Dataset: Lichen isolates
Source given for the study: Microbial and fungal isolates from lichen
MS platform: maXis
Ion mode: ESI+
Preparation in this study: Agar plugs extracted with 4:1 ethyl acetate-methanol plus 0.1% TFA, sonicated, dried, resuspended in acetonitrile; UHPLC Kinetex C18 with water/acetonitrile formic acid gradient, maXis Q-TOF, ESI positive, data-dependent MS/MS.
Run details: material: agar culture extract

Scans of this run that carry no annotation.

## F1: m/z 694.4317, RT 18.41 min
ms2 = [(145.100, 23), (173.077, 32), (177.160, 21), (277.175, 23), (562.434, 20), (598.383, 20), (599.502, 30), (691.489, 100), (691.966, 32), (692.497, 93)]

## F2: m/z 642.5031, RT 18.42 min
ms2 = [(93.939, 30), (201.127, 34), (340.348, 45), (371.228, 31), (451.964, 35), (490.655, 32), (573.162, 36), (575.919, 30), (640.441, 32), (642.510, 100)]

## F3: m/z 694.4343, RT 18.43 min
ms2 = [(117.089, 39), (202.145, 36), (273.181, 35), (433.177, 34), (455.292, 37), (600.504, 41), (691.454, 75), (691.489, 55), (691.976, 74), (692.498, 100)]

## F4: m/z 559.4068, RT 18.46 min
ms2 = [(140.071, 67), (389.290, 67), (415.263, 59), (451.216, 64), (472.188, 61), (491.375, 82), (518.262, 63), (557.362, 96), (557.425, 100), (557.541, 60)]

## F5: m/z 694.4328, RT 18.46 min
ms2 = [(267.898, 30), (276.150, 31), (435.268, 30), (441.298, 40), (648.975, 29), (664.445, 29), (691.470, 89), (691.486, 100), (691.968, 63), (692.489, 53)]

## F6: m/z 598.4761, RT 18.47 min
ms2 = [(177.115, 43), (189.006, 45), (300.185, 44), (385.236, 43), (387.145, 44), (560.585, 46), (560.948, 47), (581.455, 88), (595.507, 59), (598.480, 100)]

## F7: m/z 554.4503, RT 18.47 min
ms2 = [(111.044, 23), (185.970, 23), (269.150, 29), (298.240, 29), (344.839, 25), (397.172, 23), (510.588, 25), (537.433, 100), (538.437, 44), (554.457, 62)]

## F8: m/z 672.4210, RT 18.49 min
ms2 = [(168.112, 34), (174.934, 30), (226.950, 39), (422.203, 31), (642.738, 32), (669.318, 34), (669.541, 40), (669.963, 100), (670.463, 68), (670.621, 35)]

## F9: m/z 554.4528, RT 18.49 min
ms2 = [(229.920, 41), (232.058, 35), (284.159, 35), (363.184, 35), (465.490, 36), (475.845, 41), (520.971, 35), (537.432, 100), (538.438, 48), (551.382, 39)]

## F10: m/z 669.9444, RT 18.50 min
ms2 = [(249.163, 24), (283.257, 24), (284.270, 25), (339.203, 34), (406.027, 36), (439.972, 24), (485.348, 26), (603.416, 33), (667.784, 26), (669.939, 100)]

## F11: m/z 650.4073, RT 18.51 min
ms2 = [(139.147, 22), (177.105, 24), (318.190, 22), (339.287, 32), (383.316, 31), (615.768, 23), (647.441, 94), (647.621, 47), (647.929, 46), (648.441, 100)]

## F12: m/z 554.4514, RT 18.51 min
ms2 = [(177.110, 33), (246.121, 25), (300.313, 24), (373.724, 30), (455.281, 27), (468.208, 24), (537.442, 63), (538.443, 37), (551.349, 23), (554.457, 100)]

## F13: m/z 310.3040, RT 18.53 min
ms2 = [(125.135, 12), (156.174, 28), (184.166, 12), (215.854, 13), (226.215, 20), (240.230, 24), (241.271, 12), (268.297, 100), (269.300, 19), (282.082, 12)]

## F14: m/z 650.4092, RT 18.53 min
ms2 = [(126.014, 27), (177.112, 59), (249.178, 26), (254.145, 28), (355.059, 25), (540.467, 27), (646.953, 27), (647.435, 72), (647.940, 70), (648.435, 100)]

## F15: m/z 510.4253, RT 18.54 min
ms2 = [(133.092, 54), (283.173, 63), (284.180, 39), (349.184, 39), (357.234, 39), (441.301, 67), (448.105, 42), (493.403, 79), (507.313, 49), (508.550, 100)]

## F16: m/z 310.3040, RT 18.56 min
ms2 = [(78.084, 15), (95.077, 15), (97.104, 15), (100.108, 14), (128.139, 22), (156.136, 29), (184.170, 15), (268.299, 100), (269.301, 52), (303.994, 17)]

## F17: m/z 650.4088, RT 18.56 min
ms2 = [(217.112, 33), (337.245, 30), (339.286, 100), (431.455, 34), (442.066, 29), (513.150, 30), (606.890, 30), (647.428, 56), (647.942, 38), (648.440, 100)]

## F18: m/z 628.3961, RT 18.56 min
ms2 = [(128.958, 74), (265.171, 78), (337.139, 74), (464.955, 77), (516.315, 77), (624.613, 74), (625.412, 78), (625.491, 80), (626.435, 100), (626.624, 74)]

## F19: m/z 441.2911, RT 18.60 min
ms2 = [(144.035, 7), (359.355, 9), (362.240, 7), (371.163, 8), (406.953, 6), (418.864, 7), (421.361, 9), (438.242, 11), (438.406, 7), (441.298, 100)]

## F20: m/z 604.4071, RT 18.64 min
ms2 = [(155.109, 29), (173.079, 100), (193.069, 28), (272.294, 27), (455.278, 35), (473.312, 29), (474.270, 25), (584.515, 25), (596.914, 26), (602.485, 30)]

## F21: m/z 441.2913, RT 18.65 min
ms2 = [(314.321, 49), (330.375, 51), (337.135, 52), (384.319, 100), (421.381, 69), (424.357, 56), (438.354, 52), (438.787, 64), (439.249, 53), (439.350, 60)]

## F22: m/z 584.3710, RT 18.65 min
ms2 = [(215.150, 7), (310.314, 7), (548.790, 8), (551.680, 7), (573.390, 7), (573.876, 7), (581.353, 7), (581.917, 9), (582.401, 10), (584.379, 100)]

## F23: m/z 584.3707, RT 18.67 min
ms2 = [(133.083, 51), (232.123, 91), (337.201, 51), (344.255, 52), (555.413, 55), (573.394, 100), (581.289, 51), (581.493, 59), (581.899, 82), (582.400, 94)]

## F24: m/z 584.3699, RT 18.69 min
ms2 = [(177.114, 40), (461.263, 28), (461.779, 37), (470.761, 26), (566.254, 27), (573.384, 40), (573.888, 74), (574.392, 38), (581.905, 100), (582.400, 93)]

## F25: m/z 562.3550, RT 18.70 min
ms2 = [(140.996, 24), (164.110, 26), (177.112, 25), (181.086, 30), (277.246, 24), (520.766, 25), (546.946, 25), (559.381, 100), (560.381, 62), (560.421, 37)]

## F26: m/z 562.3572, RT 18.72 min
ms2 = [(173.074, 33), (263.088, 32), (276.157, 38), (372.165, 52), (439.246, 80), (456.282, 32), (559.383, 100), (560.127, 34), (560.388, 37), (560.512, 31)]

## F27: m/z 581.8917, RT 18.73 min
ms2 = [(75.873, 58), (214.998, 72), (320.690, 58), (455.315, 57), (491.661, 57), (547.830, 67), (573.385, 98), (573.881, 100), (574.385, 80), (578.606, 85)]

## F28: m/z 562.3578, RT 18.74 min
ms2 = [(124.078, 25), (177.117, 42), (179.129, 24), (188.101, 26), (309.194, 30), (551.381, 48), (559.385, 100), (559.891, 76), (560.135, 35), (560.387, 60)]

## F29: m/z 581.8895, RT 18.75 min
ms2 = [(65.008, 91), (110.853, 71), (198.197, 73), (226.948, 65), (367.281, 100), (396.039, 74), (573.894, 94), (578.360, 91), (579.616, 70), (579.933, 88)]

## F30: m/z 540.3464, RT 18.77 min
ms2 = [(98.108, 6), (155.102, 5), (177.110, 5), (210.987, 5), (276.164, 5), (479.003, 5), (537.537, 5), (537.880, 7), (538.352, 6), (540.352, 100)]

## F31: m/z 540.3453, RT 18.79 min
ms2 = [(221.144, 63), (254.140, 100), (265.181, 57), (455.309, 65), (456.333, 74), (461.364, 56), (529.375, 56), (530.353, 72), (537.242, 69), (538.378, 55)]

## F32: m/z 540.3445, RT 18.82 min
ms2 = [(270.324, 34), (371.158, 62), (377.220, 44), (388.250, 35), (455.301, 36), (519.083, 39), (529.358, 48), (529.868, 62), (537.881, 100), (538.371, 89)]

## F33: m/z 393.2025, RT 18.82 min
ms2 = [(152.112, 100), (153.058, 73), (184.218, 75), (189.006, 79), (192.978, 83), (265.285, 79), (306.149, 83), (373.344, 85), (390.819, 90), (391.264, 73)]

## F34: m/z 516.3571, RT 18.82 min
ms2 = [(199.134, 72), (364.319, 89), (374.305, 96), (442.361, 80), (454.343, 96), (454.384, 74), (470.371, 97), (472.378, 77), (480.335, 100), (514.357, 77)]

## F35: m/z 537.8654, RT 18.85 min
ms2 = [(262.069, 52), (276.157, 56), (388.285, 61), (431.149, 50), (437.367, 57), (499.975, 50), (518.507, 51), (529.366, 100), (535.416, 51), (536.352, 91)]

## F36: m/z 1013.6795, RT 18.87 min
ms2 = [(123.117, 7), (235.121, 7), (305.968, 6), (329.161, 7), (359.227, 6), (403.336, 7), (904.815, 6), (943.624, 8), (944.637, 8), (1013.694, 100)]

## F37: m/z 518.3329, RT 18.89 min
ms2 = [(173.083, 29), (246.113, 33), (395.219, 53), (402.303, 34), (410.335, 53), (507.350, 32), (507.853, 41), (515.361, 79), (515.868, 34), (516.362, 100)]

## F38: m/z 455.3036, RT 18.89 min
ms2 = [(173.080, 31), (174.082, 32), (260.149, 40), (364.448, 38), (396.373, 36), (437.434, 32), (438.354, 31), (452.366, 36), (453.192, 34), (453.295, 100)]

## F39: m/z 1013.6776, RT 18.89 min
ms2 = [(293.123, 69), (405.213, 88), (415.259, 83), (443.105, 74), (518.829, 72), (552.827, 100), (618.384, 71), (719.339, 72), (1010.852, 86), (1011.655, 74)]

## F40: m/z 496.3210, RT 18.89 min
ms2 = [(155.109, 7), (177.107, 7), (210.114, 6), (239.101, 6), (371.159, 8), (455.123, 6), (455.313, 23), (493.307, 8), (494.376, 7), (496.325, 100)]

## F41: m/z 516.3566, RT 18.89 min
ms2 = [(70.013, 71), (118.970, 73), (210.117, 77), (276.170, 74), (302.684, 76), (302.898, 72), (395.226, 73), (477.314, 100), (507.859, 96), (511.677, 74)]

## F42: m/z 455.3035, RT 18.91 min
ms2 = [(104.017, 44), (115.022, 44), (185.075, 52), (203.131, 44), (263.114, 48), (315.154, 44), (385.189, 44), (437.816, 60), (453.211, 46), (453.313, 100)]

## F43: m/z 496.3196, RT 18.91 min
ms2 = [(133.084, 38), (221.138, 33), (277.147, 31), (333.196, 31), (358.198, 33), (441.293, 39), (455.313, 100), (474.335, 34), (485.329, 59), (485.846, 45)]

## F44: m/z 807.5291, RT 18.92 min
ms2 = [(129.980, 82), (184.880, 84), (201.164, 93), (274.964, 93), (355.071, 82), (376.187, 80), (391.185, 80), (391.276, 100), (525.286, 82), (805.416, 80)]

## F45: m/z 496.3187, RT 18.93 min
ms2 = [(173.089, 48), (232.137, 48), (254.147, 48), (315.162, 51), (373.218, 54), (373.707, 82), (455.306, 86), (456.332, 100), (493.304, 71), (494.533, 72)]

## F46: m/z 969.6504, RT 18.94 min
ms2 = [(284.041, 77), (321.954, 100), (365.871, 71), (441.299, 90), (456.341, 71), (534.408, 68), (790.919, 68), (965.716, 79), (966.785, 71), (967.799, 69)]

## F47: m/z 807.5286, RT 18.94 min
ms2 = [(146.115, 78), (201.122, 95), (219.080, 72), (287.018, 70), (327.218, 100), (347.294, 88), (385.893, 70), (533.658, 70), (576.234, 77), (619.409, 72)]

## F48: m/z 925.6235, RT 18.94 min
ms2 = [(208.013, 9), (261.130, 15), (469.333, 11), (677.986, 13), (759.093, 11), (789.969, 15), (918.100, 10), (922.012, 100), (923.010, 43), (924.012, 23)]

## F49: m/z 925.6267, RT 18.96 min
ms2 = [(415.303, 5), (469.287, 10), (781.711, 6), (879.271, 5), (901.113, 5), (922.012, 100), (922.112, 8), (923.012, 31), (923.812, 5), (924.023, 8)]

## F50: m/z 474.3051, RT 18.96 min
ms2 = [(177.115, 68), (347.142, 46), (351.187, 50), (462.853, 43), (463.333, 44), (463.823, 56), (471.334, 44), (471.431, 56), (472.245, 49), (472.332, 100)]

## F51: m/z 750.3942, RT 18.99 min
ms2 = [(137.131, 11), (445.282, 9), (631.407, 9), (653.320, 9), (693.338, 16), (694.340, 15), (709.375, 100), (710.380, 37), (711.375, 42), (712.379, 28)]

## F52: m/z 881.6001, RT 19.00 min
ms2 = [(196.045, 33), (217.103, 58), (218.100, 41), (344.189, 33), (455.263, 39), (455.318, 100), (483.290, 31), (688.595, 29), (731.459, 33), (877.680, 30)]

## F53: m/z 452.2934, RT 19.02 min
ms2 = [(133.081, 9), (163.178, 9), (170.999, 10), (189.022, 8), (235.128, 10), (303.124, 8), (315.165, 9), (433.169, 13), (449.391, 12), (452.299, 100)]

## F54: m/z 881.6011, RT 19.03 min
ms2 = [(209.129, 22), (217.104, 100), (362.259, 21), (455.147, 19), (455.300, 38), (491.299, 20), (513.141, 20), (800.036, 20), (877.723, 24), (879.631, 20)]

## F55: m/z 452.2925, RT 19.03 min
ms2 = [(135.082, 73), (166.090, 88), (199.131, 78), (237.017, 85), (255.155, 98), (323.097, 73), (329.183, 88), (371.162, 73), (433.396, 100), (448.126, 90)]

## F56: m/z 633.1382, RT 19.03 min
ms2 = [(147.063, 9), (362.027, 10), (446.131, 10), (527.670, 9), (585.531, 11), (610.416, 9), (616.464, 10), (631.254, 10), (631.437, 34), (633.145, 100)]

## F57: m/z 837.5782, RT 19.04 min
ms2 = [(119.903, 8), (173.076, 18), (231.155, 8), (267.045, 8), (274.219, 8), (289.160, 10), (347.231, 7), (502.145, 8), (807.360, 8), (837.589, 100)]

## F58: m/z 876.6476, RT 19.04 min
ms2 = [(217.103, 30), (441.291, 76), (442.296, 27), (455.313, 100), (461.431, 29), (463.324, 22), (601.557, 22), (873.610, 32), (874.851, 22), (876.656, 41)]

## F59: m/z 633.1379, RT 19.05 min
ms2 = [(257.140, 27), (369.263, 26), (371.103, 34), (372.105, 37), (373.089, 36), (375.101, 33), (524.698, 29), (617.587, 28), (631.439, 100), (631.553, 32)]

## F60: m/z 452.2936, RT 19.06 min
ms2 = [(166.090, 81), (173.080, 68), (197.063, 71), (232.134, 81), (319.879, 73), (330.188, 71), (337.135, 100), (434.989, 75), (437.375, 92), (450.746, 83)]
